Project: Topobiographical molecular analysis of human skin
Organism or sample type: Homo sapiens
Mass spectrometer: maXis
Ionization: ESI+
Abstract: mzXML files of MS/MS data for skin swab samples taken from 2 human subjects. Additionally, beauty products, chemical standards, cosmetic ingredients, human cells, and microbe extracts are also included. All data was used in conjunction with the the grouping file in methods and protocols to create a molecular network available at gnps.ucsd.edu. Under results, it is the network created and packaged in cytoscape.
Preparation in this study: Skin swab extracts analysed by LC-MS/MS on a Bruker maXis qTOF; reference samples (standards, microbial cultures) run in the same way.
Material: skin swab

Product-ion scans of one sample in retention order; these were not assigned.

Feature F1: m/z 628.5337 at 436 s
m/z | relative abundance (%)
:-: | :-:
117.0888 | 8
133.0854 | 42
141.1135 | 12
177.1131 | 22
221.1394 | 21
283.2639 | 35
284.2644 | 8
285.2783 | 16
329.3043 | 11
415.2527 | 17
611.4728 | 100
612.4752 | 33
613.4793 | 11
619.9174 | 14

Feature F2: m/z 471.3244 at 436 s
m/z | relative abundance (%)
:-: | :-:
95.0853 | 7
133.0877 | 12
166.0918 | 5
195.1225 | 35
196.1243 | 6
245.1418 | 5
283.1852 | 7
347.3105 | 6
391.3420 | 100
392.3458 | 31
393.3499 | 5
453.3231 | 6
455.3285 | 6
469.3681 | 6

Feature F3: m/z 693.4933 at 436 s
m/z | relative abundance (%)
:-: | :-:
125.0979 | 64
144.0776 | 55
193.1940 | 55
243.1671 | 62
283.2664 | 100
284.2651 | 79
304.1781 | 64
311.2948 | 83
312.2995 | 100
340.7100 | 57
372.2602 | 55
397.2048 | 64
569.3076 | 60
680.5369 | 74

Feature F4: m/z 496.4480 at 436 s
m/z | relative abundance (%)
:-: | :-:
112.0863 | 8
169.0462 | 8
216.0651 | 8
283.1747 | 100
283.2570 | 9
284.1812 | 7
321.1635 | 8
333.2031 | 8
413.3221 | 83
414.3279 | 62
415.3301 | 15
424.3705 | 9
454.1975 | 8
479.3912 | 17

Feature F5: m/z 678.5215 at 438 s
m/z | relative abundance (%)
:-: | :-:
177.1143 | 16
275.9236 | 15
283.2639 | 20
310.3109 | 100
311.3027 | 29
337.1049 | 17
365.1341 | 31
400.2161 | 21
411.2769 | 15
503.3118 | 17
674.9605 | 15
675.5385 | 40
676.4705 | 20
676.9399 | 19

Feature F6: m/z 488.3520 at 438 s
m/z | relative abundance (%)
:-: | :-:
125.0952 | 5
133.0815 | 4
195.1239 | 17
225.2225 | 4
227.1270 | 3
245.1343 | 3
296.2933 | 6
391.3419 | 100
392.3445 | 16
393.3435 | 4
408.3654 | 7
445.1806 | 4
455.3371 | 11
456.3417 | 3

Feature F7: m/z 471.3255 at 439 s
m/z | relative abundance (%)
:-: | :-:
133.0853 | 6
163.1455 | 5
177.1133 | 5
195.1229 | 30
197.2217 | 4
227.1215 | 5
245.1360 | 8
391.3420 | 100
392.3430 | 17
393.3537 | 5
409.1911 | 5
455.3359 | 6
456.3392 | 5
471.3300 | 56

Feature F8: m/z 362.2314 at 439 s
m/z | relative abundance (%)
:-: | :-:
105.0330 | 7
163.0750 | 19
164.0749 | 4
169.0652 | 4
176.0625 | 10
177.0704 | 15
178.0764 | 7
202.0644 | 3
203.0740 | 19
204.0803 | 32
232.0759 | 79
233.0789 | 17
250.0863 | 100
251.0885 | 18

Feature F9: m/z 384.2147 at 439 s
m/z | relative abundance (%)
:-: | :-:
109.1007 | 21
120.0662 | 42
159.9716 | 15
179.0888 | 13
232.0775 | 24
237.1286 | 13
250.0860 | 12
251.0919 | 15
252.0949 | 32
272.0665 | 100
274.0839 | 15
324.7220 | 12
340.3211 | 12
382.3896 | 15

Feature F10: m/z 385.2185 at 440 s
m/z | relative abundance (%)
:-: | :-:
102.0552 | 25
120.0642 | 87
130.0876 | 23
170.9957 | 21
212.1378 | 26
225.2195 | 19
253.0953 | 32
272.0699 | 100
273.0682 | 42
273.2742 | 20
291.3004 | 32
344.1682 | 22
368.3098 | 27
383.2766 | 96

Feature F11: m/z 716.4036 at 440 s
m/z | relative abundance (%)
:-: | :-:
105.0327 | 45
113.0566 | 8
123.0439 | 16
177.0908 | 100
178.0988 | 22
179.0980 | 12
201.1076 | 8
292.8532 | 9
311.2962 | 13
371.2635 | 9
377.1956 | 84
378.1981 | 25
397.2206 | 12
577.3030 | 11

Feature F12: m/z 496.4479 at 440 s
m/z | relative abundance (%)
:-: | :-:
133.0849 | 13
177.1121 | 11
221.1379 | 6
265.1642 | 5
283.1756 | 29
284.1799 | 8
285.2768 | 19
329.3049 | 11
391.3428 | 5
413.3259 | 13
414.3253 | 9
479.3937 | 100
480.3978 | 33
481.3944 | 6

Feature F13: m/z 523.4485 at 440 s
m/z | relative abundance (%)
:-: | :-:
133.0862 | 100
134.0899 | 12
177.1125 | 48
221.1406 | 26
241.2539 | 11
283.2624 | 63
284.1770 | 11
285.2798 | 12
327.1999 | 32
329.3067 | 13
330.3030 | 12
479.3890 | 11
521.2123 | 23
521.3835 | 12

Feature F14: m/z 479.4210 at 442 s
m/z | relative abundance (%)
:-: | :-:
127.1477 | 15
133.0850 | 100
134.0878 | 12
177.1116 | 50
197.2241 | 12
221.1361 | 22
226.2200 | 12
239.1459 | 15
241.2510 | 16
265.1628 | 11
283.1758 | 64
283.2610 | 21
285.2794 | 14
329.3028 | 30

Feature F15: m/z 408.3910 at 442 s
m/z | relative abundance (%)
:-: | :-:
133.0862 | 23
151.0963 | 8
177.1125 | 19
195.1221 | 66
196.1255 | 8
197.2301 | 9
228.1258 | 4
251.0464 | 6
285.2793 | 9
329.3040 | 7
367.1937 | 6
391.3415 | 100
392.3426 | 33
393.3458 | 11

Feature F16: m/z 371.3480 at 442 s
m/z | relative abundance (%)
:-: | :-:
113.1327 | 5
121.0987 | 5
154.1340 | 5
247.2401 | 6
261.1821 | 5
265.2480 | 8
273.2710 | 9
283.2634 | 5
295.2600 | 5
310.3088 | 100
311.3129 | 20
339.2925 | 13
369.2511 | 6
369.2977 | 53

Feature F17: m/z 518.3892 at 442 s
m/z | relative abundance (%)
:-: | :-:
111.0446 | 9
121.1043 | 12
177.0913 | 11
216.0854 | 10
270.9593 | 10
283.2616 | 100
284.2667 | 30
377.1996 | 15
509.8438 | 39
510.3563 | 14
512.3272 | 20
512.8270 | 28
515.2633 | 10
516.3768 | 16

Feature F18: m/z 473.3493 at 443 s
m/z | relative abundance (%)
:-: | :-:
103.0727 | 23
217.1164 | 21
219.1592 | 19
265.1868 | 18
283.2631 | 100
313.2658 | 42
314.2779 | 20
374.7307 | 19
391.1785 | 31
391.3448 | 52
392.3436 | 23
393.3541 | 20
409.1881 | 27
455.3264 | 22

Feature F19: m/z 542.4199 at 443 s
m/z | relative abundance (%)
:-: | :-:
133.0878 | 12
149.1319 | 7
195.1387 | 7
283.2621 | 100
284.2668 | 20
285.2705 | 7
333.1972 | 7
416.2998 | 7
509.9957 | 10
533.8723 | 28
534.3845 | 24
534.8894 | 9
540.3993 | 7
540.4464 | 20

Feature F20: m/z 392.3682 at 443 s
m/z | relative abundance (%)
:-: | :-:
107.0719 | 15
133.0857 | 74
141.1629 | 13
149.0216 | 21
151.0951 | 15
177.1116 | 36
178.1154 | 10
195.1229 | 100
196.1233 | 16
197.2253 | 19
251.0451 | 25
252.0517 | 10
295.2583 | 31
347.3167 | 11

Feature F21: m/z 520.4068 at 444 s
m/z | relative abundance (%)
:-: | :-:
133.0876 | 9
210.1185 | 10
283.2635 | 100
284.2674 | 27
295.6804 | 6
309.2802 | 6
321.1634 | 6
504.4251 | 7
511.8625 | 23
512.3033 | 6
512.3651 | 24
512.8654 | 8
514.3413 | 35
514.8436 | 7

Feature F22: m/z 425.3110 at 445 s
m/z | relative abundance (%)
:-: | :-:
133.0980 | 69
137.1329 | 66
144.0656 | 66
145.1007 | 69
161.1303 | 79
174.1427 | 69
184.0689 | 66
322.3116 | 72
326.8857 | 72
349.2880 | 83
364.3088 | 83
365.2087 | 66
385.3500 | 100
411.3170 | 69

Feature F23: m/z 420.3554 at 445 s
m/z | relative abundance (%)
:-: | :-:
140.9942 | 9
171.1377 | 100
172.1384 | 20
185.1359 | 9
195.1229 | 15
201.1695 | 9
276.1085 | 10
310.3112 | 9
337.0900 | 9
339.2870 | 22
353.3162 | 10
382.3151 | 9
400.3256 | 9
403.3184 | 12

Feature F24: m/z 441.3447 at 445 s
m/z | relative abundance (%)
:-: | :-:
101.0609 | 38
129.0521 | 100
142.0799 | 49
143.0841 | 36
149.9884 | 59
185.0802 | 38
201.0934 | 38
205.1680 | 36
239.2389 | 72
385.3484 | 48
397.1949 | 43
397.2424 | 52
410.7326 | 39
425.3414 | 48

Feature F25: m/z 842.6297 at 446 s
m/z | relative abundance (%)
:-: | :-:
125.0600 | 8
283.2624 | 100
284.2659 | 26
311.2999 | 5
342.9853 | 5
457.3332 | 5
515.2530 | 6
591.2949 | 5
598.4390 | 7
763.8685 | 5
825.5563 | 20
839.5989 | 9
840.4880 | 13
840.5406 | 5

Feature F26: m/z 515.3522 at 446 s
m/z | relative abundance (%)
:-: | :-:
113.1348 | 10
133.0840 | 13
141.1620 | 6
177.0896 | 16
197.2266 | 10
239.1461 | 27
243.1535 | 7
259.1747 | 7
283.2581 | 8
285.2784 | 8
286.2840 | 7
435.3678 | 100
436.3708 | 30
437.3853 | 8

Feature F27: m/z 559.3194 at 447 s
m/z | relative abundance (%)
:-: | :-:
113.0967 | 47
117.0894 | 47
133.0863 | 92
142.9430 | 67
169.0746 | 49
169.1936 | 53
177.1110 | 94
298.2569 | 47
309.2772 | 100
320.2413 | 51
479.3284 | 49
480.4189 | 88
493.3261 | 55
557.3780 | 59

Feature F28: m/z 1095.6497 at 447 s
m/z | relative abundance (%)
:-: | :-:
439.3398 | 8
455.3307 | 3
457.3514 | 6
458.3562 | 3
459.3602 | 2
559.2883 | 100
560.2917 | 24
561.2867 | 6
562.2961 | 2
994.6504 | 2
1093.6890 | 6

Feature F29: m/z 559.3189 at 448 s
m/z | relative abundance (%)
:-: | :-:
133.0840 | 62
144.0775 | 54
166.0912 | 82
177.1125 | 52
199.1207 | 33
221.1396 | 39
283.1732 | 51
311.2951 | 35
455.3302 | 38
479.3958 | 100
480.3972 | 53
480.4285 | 51
547.3404 | 42
556.3938 | 37

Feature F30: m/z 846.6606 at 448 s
m/z | relative abundance (%)
:-: | :-:
133.0843 | 10
199.1276 | 4
221.1385 | 5
245.1389 | 4
265.1636 | 4
283.2624 | 100
284.2667 | 24
311.2970 | 4
458.3064 | 5
559.2905 | 5
829.5897 | 6
843.5847 | 13
844.0823 | 13
844.6016 | 6
